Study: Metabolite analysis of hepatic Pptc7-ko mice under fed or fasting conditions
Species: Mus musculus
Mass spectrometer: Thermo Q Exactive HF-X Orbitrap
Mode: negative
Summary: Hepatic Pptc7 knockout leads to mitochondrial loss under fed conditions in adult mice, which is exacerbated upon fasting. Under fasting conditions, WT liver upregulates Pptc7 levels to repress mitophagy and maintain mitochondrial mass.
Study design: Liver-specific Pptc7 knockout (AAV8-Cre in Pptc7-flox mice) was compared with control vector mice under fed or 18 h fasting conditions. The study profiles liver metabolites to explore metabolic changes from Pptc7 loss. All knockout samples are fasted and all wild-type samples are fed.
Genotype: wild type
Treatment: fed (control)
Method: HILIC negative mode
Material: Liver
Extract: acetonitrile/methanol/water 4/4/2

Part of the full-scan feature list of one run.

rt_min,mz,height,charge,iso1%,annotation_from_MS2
0.51,449.174,6.5e6,-,-,
0.51,507.190,6.1e6,-,-,
0.52,327.233,6.0e8,1,24,
0.52,303.233,4.7e8,1,22,
0.52,299.201,3.6e8,1,21,
0.52,281.248,3.1e8,1,20,
0.52,283.264,2.2e8,1,20,
0.52,329.248,7.7e7,-,-,
0.52,208.101,4.6e7,-,-,
0.52,305.248,4.3e7,-,-,
0.52,318.011,2.5e7,1,11,
0.52,386.237,1.8e7,-,-,
0.52,402.232,1.6e7,-,-,
0.52,362.237,1.3e7,-,-,
0.52,228.000,1.2e7,-,-,
0.52,307.191,1.1e7,-,-,
0.52,267.114,7.9e6,-,-,
0.52,360.221,6.3e6,-,-,
0.53,273.985,2.0e9,1,9,C9H8NO5S2-
0.53,255.233,5.2e8,1,18,
0.53,279.233,1.9e8,1,22,
0.53,253.217,5.1e7,1,17,
0.53,193.086,3.2e7,-,-,
0.53,400.216,2.7e7,-,-,
0.53,277.217,2.6e7,-,-,
0.53,172.991,2.0e7,1,7,C6H6O4S [M-H]-
0.53,374.201,1.2e7,-,-,
0.53,669.437,1.1e7,-,-,
0.53,409.236,7.7e6,-,-,
0.53,269.249,6.8e6,-,-,
0.53,629.333,6.7e6,-,-,
0.53,325.274,6.4e6,-,-,
0.53,513.289,6.1e6,1,24,
0.53,241.217,5.7e6,-,-,
0.54,227.201,1.3e7,-,-,
0.54,297.243,1.3e7,1,17,
0.54,273.691,1.1e7,-,-,
0.54,446.203,1.0e7,-,-,
0.54,199.170,7.5e6,-,-,
0.54,274.274,5.8e6,-,-,
0.55,112.985,5.0e9,1,2,
0.55,150.001,2.2e8,1,7,
0.55,248.960,1.5e8,1,4,
0.55,68.995,8.2e7,-,-,
0.55,384.935,2.1e7,-,-,
0.55,154.973,1.6e7,-,-,
0.55,358.962,1.3e7,-,-,
0.55,372.184,1.1e7,1,22,
0.55,197.963,8.1e6,-,-,
0.55,264.934,7.5e6,-,-,
0.56,321.044,2.5e8,1,16,
0.56,226.978,1.6e8,1,6,
0.56,395.243,1.4e7,-,-,
0.56,520.909,1.2e7,-,-,
0.56,202.054,8.4e6,-,-,
0.56,492.279,6.2e6,1,26,
0.56,200.989,2.6e7,-,-,
0.56,212.005,1.1e7,-,-,
0.57,514.284,1.9e9,1,28,
0.57,517.285,2.1e7,-,-,
0.57,129.055,1.4e7,-,-,
0.57,541.226,1.3e7,1,30,
0.57,269.139,1.2e7,-,-,
0.57,834.527,1.0e7,1,52,
0.57,525.231,6.5e6,-,-,
0.57,810.529,6.1e6,-,-,
0.58,762.508,1.6e7,1,49,PE 38:6; C43H74NO8P [M-H]-
0.58,596.287,1.2e7,-,-,
0.58,242.176,8.6e6,-,-,
0.58,385.223,8.6e6,-,-,
0.58,501.321,8.5e6,-,-,
0.58,619.288,8.5e6,1,25,
0.58,340.140,8.0e6,-,-,
0.58,471.311,7.8e6,-,-,
0.58,293.176,6.3e6,-,-,
0.58,487.306,5.7e6,-,-,
0.59,297.134,3.5e8,1,17,C15H21O6-
0.59,357.155,1.0e8,1,19,C17H25O8-
0.59,163.060,2.7e7,-,-,
0.59,411.127,1.9e7,1,19,C17H22F3O8-
0.59,119.034,1.8e7,-,-,
0.59,374.245,1.6e7,1,22,
0.61,194.988,1.4e7,1,5,
0.61,154.973,6.7e6,-,-,
0.62,141.016,1.2e8,1,5,
0.63,197.962,9.3e6,-,-,
0.63,223.019,6.3e6,1,8,
0.63,333.111,7.5e6,1,18,
0.64,146.965,3.4e7,-,-,
0.65,188.986,2.5e7,1,6,C6H5O5S-
0.68,273.985,2.6e8,1,9,C9H8NO5S2-
0.70,112.985,1.3e9,1,2,
0.70,68.995,1.8e7,-,-,
0.70,213.963,9.3e6,1,8,
0.70,100.933,6.2e6,-,-,
0.71,130.943,5.7e6,-,-,
0.72,321.043,9.9e7,1,17,
0.72,212.005,9.8e6,1,5,
0.74,200.989,2.4e7,1,4,
0.74,116.927,6.9e6,-,-,
0.77,232.924,5.5e7,-,-,
0.77,292.891,1.8e7,-,-,
0.77,310.902,1.8e7,-,-,
0.77,156.945,1.2e7,-,-,
0.77,499.307,9.0e6,1,33,
0.77,233.924,8.1e6,1,13,
0.77,234.921,5.8e6,-,-,
0.78,292.946,7.1e6,-,-,
0.80,172.957,4.6e7,-,-,
0.80,89.023,1.2e7,1,4,C3H5O3-
0.80,154.946,1.2e7,-,-,
0.80,232.979,6.5e6,-,-,
0.81,501.322,2.5e7,1,33,
0.81,314.928,8.9e6,-,-,
0.86,232.859,3.8e7,1,2,
0.86,349.002,6.8e6,1,15,
0.88,178.880,6.8e6,-,-,
0.88,236.059,7.5e6,1,8,C8H14NO5S-
0.89,229.057,3.5e7,1,7,C7H9N4O5-
0.89,353.160,8.3e6,1,18,
0.90,146.907,9.7e6,1,2,
0.90,349.983,6.2e6,1,11,
0.94,114.935,8.6e6,-,-,
0.95,244.897,1.2e7,-,-,
0.95,297.134,5.8e8,1,17,C15H21O6-
0.95,163.060,4.2e7,1,7,C6H11O5-
0.95,360.130,3.5e7,1,17,
0.95,340.140,1.3e7,1,19,
0.96,357.155,1.7e8,1,20,C17H25O8-
0.96,333.111,1.6e7,1,15,
0.96,254.961,1.0e7,-,-,
0.98,124.990,1.3e7,-,-,
1.01,242.176,7.3e6,-,-,C13H24NO3-
1.05,333.007,6.4e6,1,15,
1.07,244.897,5.8e6,-,-,
1.09,121.028,6.3e6,-,-,
1.10,129.055,1.0e7,1,8,C6H9O3-
1.11,496.274,1.4e7,1,29,
1.12,241.083,6.1e6,1,12,C10H13N2O5-
1.14,164.038,1.1e7,1,5,
1.17,196.028,2.2e7,1,6,C5H10NO5S-
1.17,111.019,1.4e7,1,4,
1.17,134.046,8.9e6,1,7,
1.20,82.953,2.4e7,-,-,
1.20,84.950,8.5e6,-,-,
1.22,123.901,1.1e7,-,-,
1.22,129.018,6.1e6,-,-,C5H5O4-
1.24,434.861,6.1e6,1,27,
1.25,114.935,2.3e7,1,2,
1.26,126.904,6.1e6,-,-,
1.31,110.957,3.8e7,1,1,
1.34,110.975,6.1e7,1,1,CH3O4S-
1.37,512.269,6.5e7,1,29,
1.41,212.002,1.4e8,1,9,C8H6NO4S-
1.42,140.968,2.1e7,1,2,
1.42,114.935,1.8e7,-,-,
1.42,232.961,1.0e7,1,4,
1.54,498.289,8.2e7,1,30,
1.54,279.995,1.4e7,1,9,C8H10NO6S2-
1.54,210.007,1.1e7,1,5,C5H8NO6S-
1.59,244.897,2.4e7,-,-,
1.59,143.990,1.0e7,1,3,
1.60,146.965,1.1e8,1,0,
1.60,231.943,5.7e6,-,-,
1.67,114.935,1.9e7,-,-,
1.68,116.928,8.2e6,-,-,
1.70,377.091,6.2e6,1,17,
1.72,140.968,2.5e7,1,2,C2H5O3S2-
1.75,114.935,2.2e7,-,-,
1.82,156.963,9.1e7,1,2,
1.82,106.980,2.7e7,1,2,
1.85,114.935,1.7e7,-,-,
1.92,121.028,9.0e6,1,8,
1.93,101.023,1.5e7,-,-,C4H5O3-
1.93,514.284,3.2e8,1,30,
1.96,124.006,1.0e7,-,-,
1.98,210.044,6.6e6,1,8,
2.02,208.064,9.0e6,1,9,
2.11,129.055,8.3e6,1,7,C6H9O3-
2.11,94.980,5.7e6,-,-,
2.15,117.055,2.9e7,1,6,C5H9O3-
2.19,116.928,2.0e7,-,-,
2.21,232.924,1.6e8,-,-,
2.21,292.891,7.2e7,-,-,
2.21,255.233,3.0e7,-,-,
2.21,233.924,2.3e7,1,13,
2.21,283.264,1.8e7,-,-,
2.21,293.891,1.5e7,-,-,
2.21,312.898,1.0e7,-,-,
2.21,294.888,9.5e6,-,-,
2.22,310.902,8.0e7,-,-,
2.22,292.946,2.6e7,-,-,
2.22,370.868,2.2e7,1,24,
2.22,234.921,1.6e7,-,-,
2.23,73.028,7.3e6,-,-,
2.24,131.034,1.3e7,1,7,
2.25,99.008,1.8e7,1,4,
2.25,311.901,1.5e7,-,-,
2.25,404.033,1.4e7,1,18,
2.25,172.097,7.8e6,1,11,
